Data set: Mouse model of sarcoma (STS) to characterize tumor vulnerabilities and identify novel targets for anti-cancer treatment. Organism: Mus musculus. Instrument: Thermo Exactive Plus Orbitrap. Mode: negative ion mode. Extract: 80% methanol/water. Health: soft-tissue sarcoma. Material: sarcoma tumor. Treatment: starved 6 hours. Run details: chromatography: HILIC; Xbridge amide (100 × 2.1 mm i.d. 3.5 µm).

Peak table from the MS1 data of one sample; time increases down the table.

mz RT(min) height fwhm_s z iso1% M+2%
305.045 7.20 2.9e5 6 - - -
331.013 7.20 2.5e5 6 - - -
115.004 7.20 1.4e5 13 - - -
541.072 7.21 2.9e5 5 - - -
416.059 7.21 2.0e5 5 - - -
646.049 7.21 1.7e5 7 - - -
415.103 7.25 1.7e5 14 - - -
204.971 7.25 1.0e5 8 - - -
128.007 7.27 3.3e5 9 - - -
253.013 7.27 3.0e5 6 - - -
999.615 7.27 2.9e5 5 - - -
128.002 7.27 2.0e5 9 - - -
252.015 7.27 7.6e4 6 - - -
493.017 7.27 5.7e4 8 - - -
499.013 7.29 3.0e5 8 - - -
108.977 7.29 7.8e4 8 - - -
771.066 7.31 2.1e5 9 - - -
396.006 7.33 2.9e5 11 - - -
536.997 7.33 2.2e5 7 - - -
305.045 7.33 2.0e5 7 - - -
413.979 7.33 6.9e4 11 - - -
331.013 7.35 2.6e5 5 - - -
146.082 7.35 1.8e5 7 - - -
702.171 7.35 9.4e4 5 - - -
115.076 7.35 5.8e4 64 - - -
600.112 7.37 7.1e4 5 - - -
148.044 7.37 6.8e4 6 - - -
268.016 7.37 6.6e4 5 - - -
211.039 7.37 6.0e4 6 - - -
163.040 7.37 6.0e4 8 - - -
883.589 7.37 3.6e4 3 - - -
240.000 7.37 3.2e4 17 - - -
221.984 7.37 2.7e4 8 - - -
165.019 7.37 2.5e4 12 - - -
363.108 7.39 2.1e5 6 - - -
261.053 7.39 1.9e5 5 - - -
290.088 7.39 1.7e5 7 1 11 -
818.596 7.39 1.2e5 16 1 50 -
337.039 7.39 9.8e4 5 - - -
251.103 7.39 8.8e4 6 - - -
274.061 7.39 8.0e4 6 - - -
115.053 7.39 7.7e4 5 - - -
198.075 7.39 7.1e4 6 - - -
792.581 7.39 5.9e4 11 1 39 -
327.123 7.39 5.2e4 4 - - -
321.061 7.39 5.0e4 5 - - -
117.055 7.39 4.8e4 5 - - -
112.041 7.39 4.5e4 12 - - -
221.060 7.39 3.9e4 6 - - -
144.045 7.39 3.8e4 17 - - -
304.228 7.39 3.4e4 18 - - -
816.579 7.39 3.2e4 16 - - -
258.083 7.39 3.0e4 5 - - -
278.982 7.39 2.0e4 12 - - -
272.045 7.41 3.1e5 7 1 9 -
196.059 7.41 3.0e5 6 - - -
157.123 7.41 2.5e5 136 1 9 -
128.072 7.41 2.4e5 6 - - -
202.026 7.41 1.9e5 18 - - -
360.131 7.41 1.4e5 7 1 16 -
256.068 7.41 1.3e5 6 - - -
442.193 7.41 1.3e5 6 - - -
158.119 7.41 1.2e5 5 - - -
262.130 7.41 9.8e4 6 - - -
202.108 7.41 8.5e4 6 - - -
238.093 7.41 8.0e4 5 - - -
121.030 7.41 6.7e4 22 - - -
507.186 7.41 6.3e4 5 - - -
212.033 7.41 3.9e4 5 - - -
309.040 7.41 3.5e4 7 - - -
164.072 7.41 3.5e4 9 - - -
218.140 7.41 3.4e4 5 - - -
267.102 7.41 3.0e4 5 - - -
147.066 7.41 3.0e4 8 - - -
215.010 7.41 2.4e4 18 - - -
281.249 7.41 2.4e4 13 - - -
105.019 7.41 2.2e4 7 - - -
209.067 7.41 1.6e4 8 - - -
334.082 7.41 1.6e4 6 - - -
199.170 7.43 5.1e4 24 - - -
187.010 7.43 4.3e4 14 - - -
144.067 7.43 2.4e4 11 - - -
171.103 7.43 2.1e4 13 - - -
382.172 7.43 2.0e4 5 - - -
711.113 7.43 1.9e4 7 - - -
306.087 7.45 2.3e5 7 - - -
295.067 7.45 1.5e5 5 1 11 -
269.088 7.45 1.4e5 8 - - -
242.052 7.45 1.2e5 7 - - -
173.093 7.45 1.1e5 8 - - -
259.130 7.45 1.1e5 11 - - -
163.061 7.45 9.4e4 7 - - -
369.121 7.45 9.4e4 7 - - -
180.034 7.45 7.0e4 8 - - -
155.010 7.45 6.6e4 11 - - -
302.055 7.45 6.0e4 9 - - -
126.056 7.45 5.5e4 10 - - -
219.045 7.45 5.4e4 6 - - -
126.905 7.45 4.9e4 10 - - -
218.067 7.45 4.7e4 7 - - -
281.126 7.45 4.7e4 6 - - -
196.002 7.45 4.5e4 11 - - -
232.975 7.45 3.5e4 14 - - -
320.056 7.45 3.3e4 7 - - -
284.162 7.45 3.1e4 8 - - -
153.067 7.45 3.1e4 7 - - -
340.068 7.45 2.9e4 7 - - -
333.130 7.45 2.8e4 5 - - -
357.110 7.45 2.7e4 8 - - -
353.157 7.45 2.6e4 6 - - -
273.146 7.45 2.4e4 6 - - -
360.098 7.45 2.4e4 6 - - -
352.155 7.45 2.3e4 6 - - -
227.067 7.45 2.3e4 10 - - -
368.125 7.45 2.0e4 6 - - -
255.072 7.45 1.9e4 7 - - -
137.024 7.45 1.8e4 8 - - -
189.077 7.45 1.8e4 7 - - -
150.002 7.45 1.8e4 11 - - -
277.050 7.45 1.6e4 7 - - -
234.158 7.45 1.4e4 7 - - -
258.146 7.45 1.4e4 7 - - -
172.098 7.45 1.3e4 8 - - -
291.049 7.47 3.2e5 8 1 8 23
134.047 7.47 2.3e5 23 - - -
156.991 7.47 2.1e5 14 - - -
292.544 7.47 1.9e5 6 2 39 -
203.104 7.47 1.8e5 10 - - -
240.099 7.47 1.3e5 6 - - -
366.110 7.47 1.1e5 10 - - -
187.109 7.47 1.1e5 11 - - -
425.111 7.47 1.1e5 11 1 15 -
125.001 7.47 1.0e5 13 - - -
202.987 7.47 1.0e5 13 - - -
220.996 7.47 9.9e4 16 - - -
451.041 7.47 9.7e4 7 - - -
166.018 7.47 8.6e4 10 - - -
261.047 7.47 8.2e4 8 - - -
321.068 7.47 8.2e4 6 - - -
116.928 7.47 7.6e4 8 - - -
608.079 7.47 7.2e4 7 1 21 -
382.576 7.47 6.8e4 5 - - -
168.067 7.47 6.3e4 6 - - -
293.114 7.47 5.9e4 8 - - -
115.040 7.47 5.2e4 13 - - -
267.110 7.47 5.1e4 8 - - -
364.092 7.47 4.7e4 10 - - -
344.147 7.47 4.5e4 5 - - -
171.066 7.47 4.3e4 10 - - -
299.006 7.47 4.3e4 12 - - -
189.088 7.47 4.1e4 8 - - -
136.033 7.47 4.0e4 11 - - -
204.051 7.47 3.7e4 6 - - -
177.040 7.47 3.3e4 13 - - -
253.057 7.47 3.2e4 8 - - -
243.135 7.47 2.9e4 7 - - -
602.091 7.47 2.9e4 6 - - -
523.702 7.47 2.8e4 5 - - -
173.003 7.47 2.8e4 6 - - -
415.183 7.47 2.4e4 6 - - -
283.104 7.47 2.3e4 6 - - -
127.001 7.47 2.2e4 12 - - -
173.046 7.47 2.1e4 8 - - -
289.141 7.47 2.0e4 5 - - -
283.029 7.47 2.0e4 8 - - -
187.061 7.47 1.9e4 7 - - -
231.036 7.47 1.9e4 8 - - -
132.041 7.47 1.8e4 5 - - -
394.103 7.47 1.8e4 6 - - -
293.065 7.47 1.6e4 5 - - -
374.993 7.47 1.6e4 8 - - -
427.127 7.47 1.5e4 6 - - -
117.929 7.47 1.3e4 6 - - -
110.985 7.48 2.6e5 12 - - -
149.045 7.48 1.9e5 10 - - -
219.099 7.48 1.1e5 7 - - -
229.003 7.48 1.1e5 7 - - -
125.024 7.48 1.0e5 10 - - -
356.060 7.48 9.0e4 7 - - -
244.130 7.48 6.8e4 10 - - -
207.015 7.48 6.3e4 7 - - -
225.062 7.48 6.2e4 10 - - -
277.033 7.48 5.2e4 8 - - -
541.157 7.48 4.4e4 5 - - -
205.065 7.48 4.3e4 6 - - -
112.017 7.48 4.1e4 8 - - -
175.025 7.48 3.8e4 14 - - -
145.051 7.48 3.5e4 8 - - -
267.146 7.48 3.3e4 8 - - -
155.046 7.48 2.7e4 8 - - -
278.082 7.48 2.7e4 5 - - -
246.017 7.48 2.5e4 11 - - -
299.099 7.48 2.5e4 4 - - -
302.045 7.48 2.4e4 5 - - -
202.072 7.48 2.3e4 5 - - -
521.100 7.48 2.2e4 10 - - -
192.034 7.48 2.2e4 8 - - -
327.182 7.48 2.2e4 6 - - -
257.043 7.48 2.1e4 16 - - -
281.070 7.48 2.1e4 7 - - -
